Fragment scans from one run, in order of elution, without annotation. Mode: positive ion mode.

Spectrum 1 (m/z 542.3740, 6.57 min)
{542.3736, 100}
{540.2970, 8}
{539.3948, 3}
{539.3637, 3}
{539.2872, 40}
{538.2271, 2}
{526.3843, 3}
{525.3738, 7}
{511.3009, 3}
{510.2529, 2}
{509.2409, 2}
{497.3469, 4}
{484.3665, 3}
{483.3636, 4}
{452.2378, 2}
{451.2410, 7}
{439.2746, 5}
{438.2736, 4}
{437.2253, 7}
{423.2414, 4}
{422.2368, 6}
{409.2363, 3}
{408.2225, 4}
{407.2148, 4}
{407.1724, 2}
{377.1798, 3}
{361.3172, 3}
{312.2999, 2}
{311.2965, 2}
{310.9625, 2}
{275.1100, 15}
{258.1031, 2}
{257.1001, 4}
{232.0929, 2}
{231.0831, 9}
{135.0996, 2}

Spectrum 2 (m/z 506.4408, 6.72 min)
{504.4088, 6}
{463.3237, 3}
{461.3825, 7}
{446.3385, 3}
{389.3518, 7}
{313.3002, 4}
{312.2991, 24}
{312.2661, 5}
{311.2957, 100}
{311.1671, 4}
{283.2653, 17}
{282.7157, 3}
{280.9203, 3}
{217.1965, 3}
{199.0739, 3}
{187.1474, 5}
{161.1222, 5}
{160.0150, 4}
{133.0877, 6}
{131.0665, 3}
{121.0875, 5}
{119.0610, 4}
{89.0385, 4}
{84.0886, 4}
{83.0861, 4}

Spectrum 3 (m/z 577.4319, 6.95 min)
{312.2985, 20}
{311.2951, 100}
{283.2708, 3}
{81.0690, 5}

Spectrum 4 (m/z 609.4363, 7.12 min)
{609.4346, 100}
{607.4195, 24}
{606.4396, 6}
{547.4022, 2}
{487.3880, 1}
{357.3416, 2}
{340.3363, 1}
{339.3263, 1}
{323.1730, 2}
{322.1656, 5}
{312.2964, 2}
{311.2951, 4}
{308.2880, 1}
{299.2977, 1}
{284.2639, 1}
{276.1605, 2}
{199.1369, 1}
{199.1136, 1}
{197.2300, 1}
{192.0656, 1}
{117.0946, 1}
{109.1014, 2}
{103.0782, 1}
{97.1024, 2}
{87.0800, 1}
{87.0456, 1}

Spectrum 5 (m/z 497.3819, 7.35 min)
{497.3817, 100}
{495.4603, 4}
{495.3765, 4}
{494.4634, 3}
{494.3538, 4}
{453.3197, 4}
{435.3645, 5}
{412.2379, 3}
{379.3533, 4}
{335.3517, 5}
{310.3113, 6}
{308.1563, 4}
{289.7840, 2}
{278.2870, 2}
{276.1479, 4}
{269.1667, 4}
{267.1758, 3}
{254.1965, 5}
{253.0753, 3}
{249.2786, 5}
{229.1370, 4}
{215.1604, 8}
{175.1468, 4}
{161.1107, 4}
{151.1419, 5}
{137.1270, 4}
{131.0857, 6}
{128.0607, 4}
{116.9937, 4}
{99.0853, 4}
{99.0695, 2}
{98.9841, 62}
{95.0842, 6}

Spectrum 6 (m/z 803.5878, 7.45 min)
{803.5873, 100}
{801.5787, 7}
{800.6423, 2}
{799.6320, 3}
{783.6123, 1}
{782.6120, 1}
{687.4889, 1}
{511.3907, 1}
{500.4429, 1}
{369.3660, 1}
{369.3121, 1}
{368.3591, 4}
{367.3582, 4}
{311.2909, 2}
{283.2686, 1}
{221.1390, 1}
{177.1126, 1}
{133.0890, 1}
{117.0914, 1}
{95.0872, 1}

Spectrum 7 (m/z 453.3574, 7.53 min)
{453.3544, 100}
{451.3560, 2}
{451.2979, 2}
{436.4174, 3}
{407.3338, 3}
{349.2172, 2}
{331.3452, 3}
{307.2536, 2}
{269.1978, 2}
{267.1738, 3}
{193.1645, 3}
{135.0798, 2}
{121.0656, 3}
{116.9945, 3}
{98.9844, 46}
{95.0838, 3}

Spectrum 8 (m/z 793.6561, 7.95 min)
{793.6541, 100}
{791.5722, 4}
{719.5254, 1}
{698.4818, 1}
{579.3499, 1}
{510.2569, 1}
{466.2963, 1}
{460.3156, 1}
{455.4061, 1}
{381.1854, 1}
{357.3142, 1}
{325.2828, 1}
{322.2411, 1}
{321.2458, 1}
{312.3011, 2}
{311.2994, 6}
{309.2789, 3}
{303.2669, 1}
{284.2644, 2}
{283.2404, 1}
{269.2508, 1}
{265.2511, 1}
{253.1995, 1}
{240.1099, 1}
{239.2028, 1}
{231.2078, 1}
{197.0850, 1}
{177.9594, 1}
{175.1389, 1}
{151.0712, 1}
{117.0885, 1}
{108.0847, 1}
{99.0834, 1}
{98.9825, 1}
{89.0599, 1}
{75.0464, 1}

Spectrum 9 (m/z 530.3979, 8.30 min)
{431.3845, 27}
{430.3817, 100}
{265.1085, 5}
{205.1218, 4}
{166.0958, 4}
{165.0914, 42}
{164.0836, 15}
{137.0966, 5}
{136.0890, 5}

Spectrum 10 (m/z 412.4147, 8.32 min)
{412.4177, 100}
{410.3790, 25}
{395.4138, 14}
{366.3116, 10}
{307.9960, 9}
{300.2647, 10}
{295.1392, 10}
{259.2401, 9}
{251.2706, 9}
{229.1969, 11}
{225.1569, 13}
{205.1480, 12}
{193.0814, 12}
{191.1120, 13}
{189.1654, 24}
{187.1497, 10}
{176.1513, 10}
{171.1184, 11}
{166.0928, 14}
{163.1117, 10}
{159.1179, 12}
{151.1463, 13}
{151.0776, 29}
{149.1306, 11}
{143.0877, 15}
{137.1287, 14}
{136.1175, 12}
{133.0997, 12}
{124.1191, 12}
{123.1202, 14}
{122.0968, 10}
{121.1033, 15}
{119.0771, 12}
{112.1224, 9}
{91.0548, 14}
{81.0700, 13}

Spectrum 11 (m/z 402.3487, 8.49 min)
{402.3492, 100}
{191.1062, 4}
{178.0957, 2}
{177.0906, 19}
{163.0751, 6}
{151.0773, 2}
{150.0664, 5}
{149.0970, 4}
{149.0591, 3}
{138.0657, 13}
{137.0602, 44}
{136.0505, 13}
{122.0711, 1}
{121.0642, 4}
{79.0562, 2}

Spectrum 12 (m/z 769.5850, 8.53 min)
{769.5807, 100}
{767.6375, 13}
{766.6292, 2}
{765.6207, 2}
{554.4098, 1}
{312.2980, 8}
{311.2955, 47}
{284.2654, 1}
{283.2657, 4}
{255.2286, 2}

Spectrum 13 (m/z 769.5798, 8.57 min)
{769.5814, 100}
{767.6408, 24}
{767.5722, 2}
{766.6250, 4}
{313.2935, 3}
{312.2961, 16}
{311.2940, 75}
{283.2609, 3}
{199.1700, 3}

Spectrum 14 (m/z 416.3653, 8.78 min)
{416.3652, 100}
{205.1219, 4}
{191.1071, 14}
{177.0916, 9}
{152.0811, 8}
{151.0756, 67}
{150.0683, 12}
{149.0967, 2}
{135.0795, 2}
{123.0807, 5}
{122.0725, 3}

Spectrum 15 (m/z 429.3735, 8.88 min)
{429.3757, 100}
{427.3932, 16}
{427.3082, 4}
{427.1938, 6}
{416.6638, 5}
{412.3845, 7}
{373.3114, 5}
{345.2841, 6}
{317.2585, 4}
{261.1895, 7}
{247.1782, 6}
{205.1220, 4}
{203.1097, 5}
{192.1054, 7}
{191.1063, 18}
{189.1253, 5}
{189.0912, 5}
{179.0745, 4}
{172.0917, 4}
{167.0909, 5}
{166.0962, 8}
{165.0910, 68}
{163.1140, 22}
{161.0972, 7}
{159.0819, 4}
{159.0159, 4}
{151.1553, 5}
{145.0664, 4}
{137.0947, 6}
{135.0782, 7}
{133.1052, 5}
{129.0675, 4}
{127.1487, 4}
{109.0992, 5}
{97.1035, 7}
{83.0884, 4}

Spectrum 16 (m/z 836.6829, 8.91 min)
{836.6839, 30}
{834.6722, 5}
{833.6331, 5}
{695.4728, 6}
{679.4758, 10}
{413.2136, 3}
{327.2968, 4}
{312.2967, 7}
{311.2952, 33}
{310.2801, 3}
{284.2687, 15}
{283.2643, 100}
{255.2329, 39}
{228.1999, 5}
{227.2010, 27}
{199.1357, 4}
{89.0604, 8}

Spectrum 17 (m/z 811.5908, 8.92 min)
{811.5895, 66}
{807.6076, 7}
{671.4571, 12}
{670.4628, 39}
{669.4554, 77}
{655.4659, 9}
{654.4613, 43}
{653.4597, 100}
{596.4252, 7}
{581.3986, 14}
{568.3916, 9}
{567.3946, 9}
{554.3779, 13}
{553.3736, 41}
{541.3680, 14}
{540.3578, 19}
{511.3098, 10}
{481.3498, 18}
{441.2452, 8}
{437.3220, 19}
{409.2922, 16}
{399.2019, 9}
{393.2947, 8}
{369.2262, 8}
{357.1534, 20}
{312.3009, 7}
{311.2934, 9}
{297.1694, 7}
{285.1293, 22}
{283.2617, 10}
{281.1711, 8}
{257.1005, 9}
{241.1031, 11}
{213.0750, 9}
{197.0771, 13}
{154.0668, 7}

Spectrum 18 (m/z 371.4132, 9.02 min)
{371.4129, 92}
{287.3097, 9}
{275.3062, 22}
{261.2963, 17}
{249.2982, 15}
{207.2358, 26}
{206.2248, 10}
{205.2236, 28}
{203.2048, 11}
{191.2033, 12}
{189.1838, 10}
{179.1993, 11}
{177.1860, 32}
{165.1835, 23}
{164.1712, 15}
{163.1691, 35}
{161.0986, 9}
{151.1678, 58}
{150.1533, 15}
{149.1492, 40}
{137.1496, 58}
{135.1360, 53}
{125.1491, 25}
{123.1331, 31}
{121.1167, 22}
{118.1005, 11}
{111.1296, 16}
{111.0567, 9}
{109.1168, 51}
{107.0972, 13}
{97.1126, 11}
{95.0964, 100}
{93.0815, 23}
{83.0965, 41}
{81.0803, 75}
{79.0657, 10}

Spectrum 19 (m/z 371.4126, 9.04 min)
{371.4157, 100}
{369.3969, 7}
{275.3154, 8}
{273.2913, 7}
{261.2907, 17}
{259.2727, 5}
{245.2490, 6}
{231.2421, 5}
{221.2512, 6}
{205.2200, 13}
{204.2080, 5}
{203.2068, 18}
{191.1930, 6}
{189.1827, 6}
{179.1963, 6}
{177.1872, 15}
{165.1815, 10}
{163.1697, 27}
{151.1671, 29}
{149.1511, 29}
{137.1494, 14}
{136.1427, 5}
{135.1331, 26}
{133.1027, 10}
{123.1326, 28}
{121.1167, 12}
{112.1306, 6}
{111.1285, 9}
{109.1146, 30}
{107.1011, 6}
{97.1130, 9}
{95.0967, 32}
{93.0808, 7}
{85.1100, 6}
{83.0960, 8}
{81.0802, 19}

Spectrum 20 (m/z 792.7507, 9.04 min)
{792.7491, 69}
{790.8023, 9}
{789.7999, 20}
{789.7262, 3}
{788.8026, 16}
{312.3364, 8}
{311.3338, 48}
{300.1625, 6}
{285.3066, 9}
{284.3046, 13}
{283.2977, 100}
{257.2703, 4}
{256.2671, 7}
{255.2643, 74}
{228.2320, 4}
{227.2289, 35}

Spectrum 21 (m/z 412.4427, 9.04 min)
{394.4002, 12}
{372.4112, 43}
{371.4118, 100}
{370.3990, 13}
{315.3419, 25}
{298.2569, 9}
{235.2701, 11}
{231.8399, 12}
{225.1527, 9}
{217.2200, 14}
{207.2368, 35}
{205.2191, 12}
{203.1989, 14}
{193.2215, 15}
{192.2038, 10}
{189.1818, 10}
{189.0965, 12}
{180.2041, 11}
{179.2027, 11}
{177.1855, 13}
{174.1614, 13}
{165.1822, 10}
{163.1688, 16}
{151.1678, 24}
{149.1535, 45}
{137.1496, 11}
{135.1340, 13}
{123.1237, 14}
{121.1185, 13}
{111.1320, 23}
{109.1145, 26}
{108.1019, 15}
{95.0959, 12}
{89.0688, 9}
{87.0565, 13}
{81.0785, 32}

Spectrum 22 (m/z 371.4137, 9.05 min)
{371.4121, 100}
{315.3398, 9}
{261.2932, 15}
{247.2722, 17}
{231.2414, 13}
{221.2523, 12}
{219.2404, 18}
{217.2193, 7}
{208.2409, 8}
{207.2340, 13}
{204.2068, 17}
{203.2074, 12}
{193.2182, 16}
{191.2053, 24}
{189.1933, 8}
{177.1841, 21}
{165.1837, 9}
{163.1680, 69}
{161.1484, 10}
{151.1661, 29}
{150.1584, 15}
{149.1516, 58}
{137.1505, 23}
{135.1343, 45}
{125.1496, 13}
{123.1326, 34}
{121.1145, 16}
{111.1305, 10}
{109.1133, 47}
{107.0980, 9}
{97.1130, 46}
{96.1015, 7}
{95.0970, 81}
{85.1123, 9}
{83.0966, 16}
{81.0795, 48}

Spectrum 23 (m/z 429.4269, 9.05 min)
{429.4263, 61}
{427.4565, 8}
{411.4265, 3}
{233.1832, 6}
{219.1665, 6}
{205.1468, 9}
{203.1295, 7}
{201.1523, 4}
{191.1312, 10}
{177.1489, 5}
{177.1143, 10}
{173.1557, 6}
{166.1165, 13}
{165.1116, 100}
{164.1026, 11}
{163.1309, 11}
{149.1158, 6}
{137.1108, 5}
{136.1062, 5}
{122.0872, 5}
{121.1200, 3}
{121.0799, 14}

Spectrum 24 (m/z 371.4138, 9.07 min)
{371.4158, 100}
{369.3955, 19}
{369.3404, 11}
{352.3587, 22}
{327.2416, 12}
{315.3448, 14}
{231.2421, 11}
{217.2267, 12}
{207.9406, 13}
{207.2413, 24}
{204.2194, 15}
{193.2228, 22}
{191.2138, 12}
{175.1694, 16}
{165.1868, 21}
{164.1677, 13}
{161.1522, 29}
{157.1200, 15}
{152.1735, 11}
{151.1608, 16}
{149.1469, 22}
{148.0852, 12}
{146.0799, 14}
{137.1490, 14}
{135.1329, 15}
{125.1431, 12}
{123.1300, 37}
{121.1203, 24}
{111.1317, 26}
{109.1158, 59}
{108.1019, 13}
{107.0966, 13}
{95.0955, 36}
{91.0683, 13}
{85.1120, 15}
{81.0807, 14}

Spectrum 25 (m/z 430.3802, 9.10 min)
{430.3816, 93}
{247.1713, 4}
{219.1411, 4}
{205.1214, 13}
{191.1083, 3}
{187.1110, 3}
{177.0894, 5}
{175.1125, 4}
{166.0941, 14}
{165.0916, 100}
{164.0836, 18}
{163.1127, 11}
{159.1162, 4}
{149.0973, 6}
{137.0973, 9}
{136.0886, 4}
{135.0805, 5}
{122.0712, 4}
{121.0661, 6}
{85.1006, 4}
{81.0699, 3}

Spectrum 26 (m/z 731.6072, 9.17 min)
{312.3001, 3}
{311.2963, 35}
{284.2686, 13}
{283.2643, 100}
{256.2360, 23}
{255.2328, 90}
{228.2107, 5}
{227.2004, 20}

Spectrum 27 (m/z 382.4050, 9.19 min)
{382.4088, 100}
{321.6579, 7}
{197.1075, 11}
{172.1017, 6}
{139.1501, 4}
{97.1026, 28}
{88.0771, 10}
{82.0750, 8}

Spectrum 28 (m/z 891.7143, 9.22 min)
{312.2976, 3}
{311.2946, 11}
{284.2667, 19}
{283.2636, 100}
{255.2315, 12}

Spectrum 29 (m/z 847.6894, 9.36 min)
{312.2956, 3}
{311.2936, 14}
{284.2686, 14}
{283.2640, 100}
{255.2328, 13}

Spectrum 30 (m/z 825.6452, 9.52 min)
{825.6451, 100}
{823.7007, 1}
{822.6713, 1}
{821.6942, 2}
{570.3965, 1}
{283.2648, 3}
{255.2269, 1}

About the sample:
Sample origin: Homo sapiens
Instrument: maXis
Run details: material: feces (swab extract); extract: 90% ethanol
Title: AMG 500 09202016
